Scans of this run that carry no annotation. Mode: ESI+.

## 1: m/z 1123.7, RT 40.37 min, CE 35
(863.5) 0.017
(864.5) 0.011
(881.5) 0.011
(898.9) 0.016
(949.6) 0.014
(966.5) 0.011
(994.6) 0.075
(995.6) 0.044
(996.7) 0.013
(1037.6) 0.029
(1038.6) 0.024
(1061.7) 0.014
(1062.7) 0.014
(1065.6) 1.000
(1066.6) 0.648
(1067.7) 0.170
(1095.6) 0.030
(1096.3) 0.012
(1105.6) 0.231
(1106.6) 0.142
(1107.6) 0.049

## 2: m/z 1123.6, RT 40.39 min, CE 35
(863.6) 0.022
(898.5) 0.017
(899.6) 0.010
(948.6) 0.011
(949.7) 0.011
(994.5) 0.063
(995.5) 0.045
(996.7) 0.012
(1037.6) 0.032
(1038.7) 0.023
(1061.8) 0.010
(1062.7) 0.012
(1065.6) 1.000
(1066.6) 0.550
(1067.7) 0.178
(1095.5) 0.031
(1096.7) 0.019
(1105.6) 0.235
(1106.7) 0.133
(1107.7) 0.044

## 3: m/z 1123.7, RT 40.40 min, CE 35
(863.4) 0.031
(864.5) 0.011
(898.6) 0.022
(948.5) 0.011
(994.5) 0.052
(995.5) 0.053
(996.6) 0.017
(1037.7) 0.046
(1038.6) 0.024
(1061.6) 0.012
(1062.8) 0.011
(1065.6) 1.000
(1066.7) 0.596
(1067.6) 0.182
(1095.6) 0.039
(1096.7) 0.020
(1105.7) 0.235
(1106.7) 0.160
(1107.7) 0.051

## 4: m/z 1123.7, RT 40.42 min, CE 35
(863.5) 0.028
(864.4) 0.011
(898.5) 0.017
(948.7) 0.010
(994.6) 0.065
(995.7) 0.041
(996.6) 0.012
(1037.7) 0.044
(1038.7) 0.027
(1061.8) 0.014
(1065.6) 1.000
(1066.6) 0.614
(1067.7) 0.201
(1095.6) 0.036
(1096.7) 0.023
(1105.6) 0.240
(1106.7) 0.142
(1107.9) 0.056

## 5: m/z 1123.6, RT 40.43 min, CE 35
(863.4) 0.026
(864.7) 0.017
(898.6) 0.018
(994.6) 0.083
(995.6) 0.039
(996.6) 0.016
(1037.7) 0.031
(1038.6) 0.022
(1065.6) 1.000
(1066.6) 0.593
(1067.7) 0.203
(1095.7) 0.030
(1096.8) 0.030
(1105.6) 0.234
(1106.7) 0.175
(1107.7) 0.051

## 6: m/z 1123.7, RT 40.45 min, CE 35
(863.4) 0.019
(864.5) 0.027
(898.5) 0.014
(948.7) 0.015
(994.5) 0.078
(995.6) 0.046
(1021.5) 0.012
(1037.7) 0.037
(1038.8) 0.024
(1061.6) 0.016
(1065.6) 1.000
(1066.6) 0.617
(1067.7) 0.232
(1095.7) 0.034
(1096.7) 0.024
(1105.7) 0.232
(1106.6) 0.161
(1107.6) 0.067

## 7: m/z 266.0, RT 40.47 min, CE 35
(249.0) 1.000

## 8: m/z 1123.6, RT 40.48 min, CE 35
(863.4) 0.028
(864.5) 0.017
(898.5) 0.015
(899.6) 0.012
(948.7) 0.010
(994.6) 0.061
(995.7) 0.048
(996.6) 0.014
(1037.6) 0.037
(1038.6) 0.025
(1065.7) 1.000
(1066.6) 0.614
(1067.6) 0.192
(1095.6) 0.025
(1096.6) 0.023
(1105.7) 0.257
(1106.7) 0.157
(1107.7) 0.069

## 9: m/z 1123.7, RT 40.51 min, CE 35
(863.5) 0.029
(864.5) 0.015
(898.7) 0.018
(966.4) 0.017
(994.5) 0.080
(995.5) 0.053
(996.7) 0.017
(1037.6) 0.035
(1038.7) 0.026
(1039.7) 0.011
(1061.4) 0.012
(1062.4) 0.011
(1065.6) 1.000
(1066.7) 0.612
(1067.7) 0.211
(1095.7) 0.032
(1096.7) 0.032
(1097.9) 0.012
(1105.6) 0.210
(1106.6) 0.153
(1107.7) 0.059

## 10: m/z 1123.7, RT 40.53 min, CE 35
(863.4) 0.025
(864.5) 0.012
(898.6) 0.012
(948.7) 0.011
(994.6) 0.074
(995.6) 0.047
(1037.6) 0.028
(1038.7) 0.019
(1061.7) 0.013
(1065.6) 1.000
(1066.6) 0.542
(1067.7) 0.172
(1095.6) 0.035
(1096.5) 0.016
(1105.6) 0.226
(1106.7) 0.161
(1107.7) 0.046

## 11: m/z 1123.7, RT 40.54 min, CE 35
(863.5) 0.022
(864.5) 0.014
(882.5) 0.011
(898.6) 0.017
(911.7) 0.011
(948.6) 0.017
(994.6) 0.063
(995.5) 0.055
(996.7) 0.018
(1037.6) 0.027
(1038.6) 0.022
(1061.6) 0.017
(1065.6) 1.000
(1066.6) 0.564
(1067.6) 0.188
(1095.6) 0.039
(1096.6) 0.023
(1105.7) 0.213
(1106.7) 0.164
(1107.7) 0.059

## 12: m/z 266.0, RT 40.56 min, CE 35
(249.0) 1.000

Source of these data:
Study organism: Lotus japonicus
MS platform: LTQ-FT (Thermo Fisher Scientific)
Run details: organism: Lotus japonicus; ecotype: B-129; tissue: leaf
Title: Metabolic profiling of flavonoids in Lotus japonicus
